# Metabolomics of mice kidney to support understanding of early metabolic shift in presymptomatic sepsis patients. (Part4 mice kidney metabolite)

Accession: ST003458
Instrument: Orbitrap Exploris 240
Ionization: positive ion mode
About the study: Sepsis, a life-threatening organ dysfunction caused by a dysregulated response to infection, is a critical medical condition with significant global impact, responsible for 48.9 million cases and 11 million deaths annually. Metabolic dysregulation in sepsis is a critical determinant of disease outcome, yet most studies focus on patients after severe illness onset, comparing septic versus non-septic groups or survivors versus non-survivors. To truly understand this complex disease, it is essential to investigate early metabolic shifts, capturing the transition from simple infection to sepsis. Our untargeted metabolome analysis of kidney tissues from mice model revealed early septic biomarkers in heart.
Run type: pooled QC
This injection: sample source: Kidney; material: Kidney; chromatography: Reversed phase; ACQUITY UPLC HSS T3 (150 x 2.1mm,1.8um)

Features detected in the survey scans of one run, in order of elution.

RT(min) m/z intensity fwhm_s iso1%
5.67 637.821 2.3e5 3 -
5.67 499.318 2.3e5 3 -
5.68 89.060 1.0e6 3 -
5.68 133.086 8.9e5 3 -
5.68 549.781 7.3e5 3 51
5.68 217.105 5.0e5 3 -
5.68 303.132 4.6e5 3 -
5.68 449.790 4.5e5 2 -
5.68 319.140 3.8e5 3 -
5.68 177.112 3.8e5 3 -
5.68 214.107 2.9e5 6 -
5.69 241.116 8.6e5 3 -
5.69 359.240 6.7e5 3 18
5.69 292.133 6.6e5 3 -
5.69 401.287 5.8e5 3 -
5.69 189.123 5.6e5 3 -
5.69 132.102 4.6e5 7 -
5.69 356.758 4.0e5 3 -
5.69 173.128 3.2e5 3 -
5.69 201.123 3.0e5 6 -
5.69 232.118 2.9e5 3 -
5.69 389.251 2.7e5 4 -
5.69 317.210 2.6e5 3 -
5.69 501.315 2.6e5 3 -
5.69 242.096 2.5e5 3 -
5.69 274.176 2.5e5 3 -
5.69 254.100 2.4e5 3 -
5.69 399.253 2.4e5 3 -
5.69 317.182 2.3e5 3 -
5.69 143.118 2.2e5 3 -
5.70 324.155 1.2e6 3 -
5.70 377.146 1.2e6 3 19
5.70 377.203 1.0e6 3 -
5.70 375.729 1.0e6 3 40
5.70 418.907 8.8e5 3 77
5.70 399.185 8.4e5 3 -
5.70 100.076 5.2e5 3 -
5.70 627.857 4.8e5 2 52
5.70 480.714 4.4e5 2 -
5.70 529.821 4.2e5 3 64
5.70 137.046 3.7e5 3 -
5.70 346.137 3.6e5 3 -
5.70 444.294 3.5e5 3 -
5.70 251.078 3.5e5 3 -
5.70 659.024 3.1e5 3 94
5.70 608.971 2.5e5 3 101
5.71 252.158 6.3e5 3 -
5.71 437.251 3.6e5 3 -
5.71 334.197 3.2e5 3 -
5.71 402.271 2.6e5 5 -
5.71 817.405 2.5e5 3 41
5.73 306.197 1.6e6 3 30
5.73 233.150 1.1e6 3 -
5.73 543.277 1.1e6 3 26
5.73 546.794 7.5e5 3 41
5.73 318.202 5.8e5 3 -
5.73 571.357 4.1e5 3 -
5.73 502.299 3.6e5 3 45
5.73 611.388 3.2e5 3 28
5.74 72.081 1.3e6 3 -
5.74 225.121 1.1e6 3 -
5.74 371.265 7.8e5 3 -
5.74 229.118 5.4e5 3 -
5.74 286.683 4.6e5 3 -
5.74 104.071 4.3e5 3 -
5.74 398.222 3.6e5 3 45
5.74 161.071 3.2e5 3 -
5.75 373.281 1.5e6 4 20
5.75 340.198 9.2e5 3 -
5.75 442.267 6.3e5 3 35
5.75 268.127 6.0e5 3 -
5.75 256.850 5.9e5 3 -
5.75 421.255 5.0e5 3 -
5.75 714.488 4.6e5 3 44
5.75 317.161 3.5e5 3 -
5.75 603.799 3.0e5 3 -
5.76 380.193 1.2e6 3 35
5.76 345.250 1.0e6 3 16
5.76 585.809 6.7e5 3 70
5.76 607.327 4.5e5 3 66
5.76 552.966 4.5e5 3 110
5.76 442.518 3.7e5 3 -
5.76 535.327 3.4e5 3 79
5.76 300.202 2.7e5 3 -
5.76 596.682 2.5e5 3 -
5.77 540.801 1.4e6 3 59
5.77 281.150 1.4e6 3 19
5.77 474.258 7.6e5 3 44
5.77 430.230 5.4e5 3 46
5.77 505.256 4.5e5 3 51
5.77 298.128 4.4e5 4 -
5.77 494.766 3.8e5 3 -
5.77 372.170 3.0e5 3 -
5.77 638.800 2.5e5 3 -
5.78 279.134 1.0e6 5 18
5.78 473.309 9.2e5 3 19
5.78 401.287 7.8e5 3 -
5.78 504.282 6.2e5 4 24
5.78 359.240 5.3e5 3 -
5.78 302.160 3.9e5 3 -
5.78 521.259 2.7e5 3 30
5.78 304.187 2.6e5 3 -
5.78 664.786 2.4e5 5 83
5.78 563.839 2.3e5 3 -
5.79 90.055 1.8e6 3 -
5.79 282.143 1.8e6 3 11
5.79 258.074 1.1e6 3 -
5.79 184.097 1.0e6 3 -
5.79 423.224 6.7e5 3 -
5.79 422.246 4.5e5 3 73
5.79 290.171 4.5e5 3 -
5.79 482.764 3.4e5 3 33
5.79 312.154 2.9e5 3 -
5.79 393.225 2.8e5 4 -
5.79 395.229 2.7e5 3 -
5.79 292.131 2.6e5 3 -
5.79 382.197 2.3e5 5 -
5.80 240.079 1.5e6 3 -
5.80 120.081 7.5e5 6 -
5.80 456.234 5.7e5 3 26
5.80 450.767 5.0e5 3 -
5.80 554.625 4.5e5 3 95
5.80 449.783 4.4e5 3 -
5.80 494.298 4.4e5 2 -
5.80 269.159 4.1e5 5 -
5.80 598.308 3.9e5 3 -
5.80 591.299 3.7e5 2 -
5.80 721.866 3.4e5 3 67
5.80 259.105 2.6e5 3 -
5.80 580.346 2.5e5 3 -
5.80 312.131 2.4e5 3 -
5.80 693.355 2.2e5 3 -
5.81 516.755 1.4e6 3 39
5.81 517.276 1.4e6 3 51
5.81 384.115 1.1e6 3 -
5.81 331.198 6.6e5 3 -
5.81 618.365 5.0e5 3 139
5.81 542.337 4.9e5 3 104
5.81 640.871 3.4e5 3 73
5.81 333.156 3.1e5 3 -
5.81 437.251 2.9e5 3 -
5.83 179.070 1.9e6 3 -
5.83 136.076 6.2e5 3 -
5.83 206.139 4.8e5 3 -
5.83 218.079 4.5e5 3 -
5.83 427.583 4.4e5 3 40
5.83 137.060 3.9e5 3 -
5.83 550.657 3.5e5 3 77
5.83 544.255 3.3e5 2 -
5.83 272.202 2.6e5 3 -
5.83 234.177 2.4e5 3 -
5.83 104.053 2.3e5 3 -
5.83 586.648 2.2e5 3 108
5.84 360.214 9.1e5 5 16
5.84 221.170 7.7e5 3 33
5.84 288.192 7.1e5 3 -
5.84 143.118 6.9e5 3 -
5.84 404.193 6.8e5 3 20
5.84 297.145 6.2e5 3 -
5.84 430.278 6.0e5 3 -
5.84 613.033 5.0e5 3 126
5.84 340.150 4.6e5 3 -
5.84 104.071 3.9e5 5 -
5.84 366.219 2.9e5 2 -
5.84 562.790 2.8e5 3 -
5.84 213.160 2.5e5 5 -
5.84 446.273 2.2e5 5 -
5.85 458.309 1.3e6 3 24
5.85 431.219 1.2e6 3 41
5.85 247.129 8.0e5 3 -
5.85 211.105 3.9e5 3 -
5.85 476.266 3.8e5 3 -
5.85 373.280 3.8e5 3 -
5.85 265.195 3.5e5 3 -
5.85 466.235 3.1e5 3 -
5.85 659.373 2.8e5 3 -
5.85 335.206 2.8e5 3 -
5.85 361.207 2.7e5 3 -
5.86 501.314 1.1e6 3 25
5.86 597.373 9.9e5 3 -
5.86 523.257 9.0e5 3 61
5.86 568.809 7.5e5 3 63
5.86 373.256 7.3e5 5 13
5.86 544.764 6.0e5 2 50
5.86 416.287 4.2e5 3 20
5.86 478.251 3.8e5 3 -
5.86 500.233 3.8e5 3 -
5.86 549.309 3.4e5 3 46
5.86 345.213 3.2e5 3 -
5.86 382.245 3.1e5 3 -
5.86 245.090 2.9e5 3 -
5.86 642.044 2.7e5 3 75
5.86 300.155 2.6e5 3 -
5.86 572.259 2.3e5 3 78
5.87 405.271 1.6e6 3 19
5.87 157.133 1.3e6 3 -
5.87 185.128 7.5e5 3 -
5.87 274.176 6.8e5 3 12
5.87 401.287 4.8e5 4 17
5.87 423.235 4.6e5 3 -
5.87 584.673 4.6e5 3 -
5.87 303.064 2.7e5 3 -
5.87 608.691 2.6e5 3 -
5.87 373.244 2.6e5 3 -
5.87 607.330 2.5e5 3 67
5.87 296.158 2.4e5 3 -
5.88 87.044 9.4e5 3 -
5.88 133.049 5.4e5 3 -
5.88 101.023 5.0e5 3 -
5.88 585.851 4.9e5 3 66
5.88 155.031 4.5e5 3 -
5.88 550.807 2.9e5 3 -
5.88 423.579 2.6e5 2 79
5.88 428.251 2.3e5 4 -
5.88 615.330 2.2e5 4 48
5.89 255.132 1.5e6 4 11
5.89 290.171 1.1e6 3 -
5.89 326.169 1.0e6 3 14
5.89 256.850 7.8e5 3 57
5.89 300.217 7.3e5 3 -
5.89 312.153 6.6e5 3 -
5.89 306.145 6.4e5 3 -
5.89 442.302 5.5e5 3 -
5.89 451.732 4.8e5 2 -
5.89 502.298 3.9e5 3 -
5.89 692.373 3.5e5 3 36
5.89 389.239 3.3e5 3 -
5.89 493.288 3.3e5 3 56
5.89 286.176 2.9e5 3 -
5.89 630.304 2.8e5 3 -
5.89 599.831 2.3e5 3 79
5.89 556.345 2.2e5 3 -
5.89 187.144 2.2e5 3 -
5.90 359.229 9.4e5 3 -
5.90 522.304 9.3e5 3 32
5.90 215.139 8.7e5 3 11
5.90 499.255 6.8e5 5 61
5.90 726.835 2.7e5 3 90
5.90 677.706 2.7e5 4 119
5.91 253.128 1.6e6 3 10
5.91 331.198 8.6e5 3 -
5.91 407.185 8.6e5 3 -
5.91 333.192 5.3e5 3 23
5.91 281.099 4.8e5 3 -
5.91 270.155 4.7e5 2 -
5.91 453.234 3.7e5 3 -
5.91 269.160 3.6e5 3 -
5.91 347.193 3.5e5 6 -
5.91 353.180 3.5e5 3 -
5.91 488.211 3.3e5 5 48
5.91 393.212 3.1e5 3 -
5.91 314.717 2.8e5 3 -
5.91 369.175 2.6e5 3 -
5.91 565.335 2.5e5 3 -
5.91 679.346 2.5e5 3 81
5.91 414.236 2.4e5 5 -
5.93 308.197 1.4e6 3 -
5.93 350.171 5.4e5 3 -
5.93 509.955 4.4e5 3 94
5.93 451.259 3.1e5 3 52
5.93 457.775 2.6e5 3 -
5.93 607.855 2.4e5 3 -
5.93 566.294 2.3e5 3 -
5.93 437.250 2.3e5 4 -
5.94 242.666 6.3e5 3 -
5.94 481.743 4.1e5 3 -
5.94 393.726 3.6e5 3 45
5.94 439.224 3.4e5 3 -
5.94 276.180 3.3e5 3 -
5.94 487.782 3.0e5 3 53
5.94 159.102 2.9e5 3 -
5.94 456.743 2.9e5 3 -
5.94 85.065 2.6e5 3 -
5.94 258.170 2.4e5 3 -
5.94 484.324 2.4e5 3 -
5.94 548.634 2.3e5 3 -
5.94 784.808 2.2e5 3 154
5.95 344.211 1.6e6 3 32
5.95 300.099 9.4e5 3 -
5.95 386.213 4.9e5 3 -
5.95 394.744 4.7e5 3 -
5.95 268.184 4.6e5 3 -
5.95 393.266 4.5e5 3 -
5.95 476.249 4.4e5 3 -
5.95 237.123 4.4e5 3 -
5.95 584.839 4.2e5 3 56
5.95 345.145 3.3e5 3 -
5.95 428.287 3.0e5 3 -
5.95 393.225 2.8e5 5 -
5.95 614.807 2.7e5 4 50
5.95 264.188 2.4e5 3 -
5.96 253.152 1.3e6 3 -
5.96 310.174 7.9e5 3 -
5.96 199.144 7.8e5 3 -
5.96 461.334 7.2e5 3 -
5.96 755.078 6.1e5 3 113
5.96 313.122 5.9e5 3 -
5.96 373.281 4.5e5 5 -
5.96 566.810 3.7e5 3 -
5.96 388.219 3.6e5 3 -
5.96 566.560 3.5e5 3 74
5.96 552.969 3.2e5 3 98
5.96 579.326 3.2e5 2 -
5.96 657.320 2.9e5 3 -
5.96 344.228 2.9e5 3 -
5.96 557.809 2.3e5 3 -
5.96 248.095 2.3e5 3 -
5.97 351.693 1.9e6 3 36
5.97 361.198 1.1e6 3 -
5.97 293.190 5.1e5 3 30
5.97 702.379 4.6e5 3 34
5.97 426.235 4.4e5 3 -
5.97 580.692 4.0e5 3 84
5.97 666.363 3.8e5 3 -
5.97 735.391 3.2e5 3 -
5.97 406.243 2.9e5 4 -
5.98 246.145 9.9e5 3 -
5.98 831.421 7.0e5 4 44
5.98 473.572 5.7e5 3 80
5.98 283.126 4.7e5 3 -
5.98 268.127 4.2e5 3 -
5.98 460.276 4.0e5 3 -
5.98 425.251 4.0e5 3 -
5.98 709.856 3.7e5 3 75
5.98 853.403 3.0e5 4 46
5.98 334.161 2.9e5 3 -
5.98 572.313 2.5e5 3 -
5.98 436.782 2.4e5 3 -
5.99 335.188 5.0e5 3 -
5.99 542.293 5.0e5 3 -
5.99 658.675 4.8e5 3 -
5.99 332.218 4.7e5 3 -
5.99 503.793 4.4e5 3 -
5.99 503.543 4.1e5 3 -
5.99 542.042 3.9e5 3 -
5.99 541.792 3.8e5 3 37
5.99 601.335 3.6e5 4 31
5.99 722.053 3.5e5 3 129
5.99 444.293 2.7e5 5 -
5.99 451.249 2.5e5 3 -
6.00 405.271 1.7e6 3 -
6.00 462.238 1.1e6 3 -
6.00 580.620 1.0e6 3 84
6.00 255.132 9.7e5 3 -
6.00 256.175 9.2e5 3 -
6.00 576.020 8.4e5 2 90
6.00 133.086 6.9e5 3 -
6.00 120.065 3.3e5 3 -
6.00 651.347 2.9e5 2 -
6.00 870.427 2.7e5 3 92
6.00 188.092 2.4e5 5 -
6.00 241.095 2.3e5 3 -
6.00 519.788 2.2e5 3 58
6.02 267.134 1.7e6 3 -
6.02 274.213 1.5e6 3 -
6.02 538.810 1.3e6 3 50
6.02 364.755 1.1e6 3 46
6.02 251.106 6.3e5 3 -
6.02 359.229 5.0e5 3 -
6.02 229.118 4.4e5 3 -
6.02 625.608 2.2e5 3 -
6.03 219.134 1.4e6 3 -
6.03 304.187 9.1e5 3 -
6.03 302.207 9.1e5 3 -
6.03 317.179 8.7e5 3 47
6.03 326.169 5.0e5 3 -
6.03 401.287 4.9e5 4 -
6.03 439.225 4.3e5 2 -
6.03 269.111 3.7e5 3 -
6.03 201.123 3.5e5 3 -
6.03 351.243 3.5e5 3 58
6.03 694.733 3.3e5 3 111
6.03 625.858 2.9e5 3 45
6.03 213.160 2.6e5 8 -
6.04 373.245 1.9e6 3 17
6.04 575.818 9.3e5 3 58
6.04 648.689 6.2e5 3 114
6.04 581.869 4.9e5 3 61
6.04 553.802 4.7e5 3 49
6.04 455.741 4.6e5 3 47
6.04 384.214 4.5e5 3 49
6.04 434.249 4.4e5 3 -
6.04 526.361 3.6e5 3 65
6.04 474.292 3.1e5 3 -
6.04 486.254 3.1e5 3 -
6.04 728.874 3.0e5 3 76
6.04 510.267 3.0e5 3 84
6.04 293.117 2.8e5 3 -
6.04 628.378 2.8e5 3 -
6.04 324.190 2.5e5 3 -
6.05 296.158 8.7e5 3 -
6.05 650.368 3.3e5 2 -
6.05 526.827 2.7e5 3 -
6.05 728.096 2.5e5 3 106
6.05 332.182 2.4e5 2 -
6.06 570.697 1.0e6 3 93
6.06 292.133 9.0e5 3 -
6.06 451.266 6.8e5 3 -
6.06 442.757 6.5e5 3 -
6.06 456.767 6.0e5 3 38
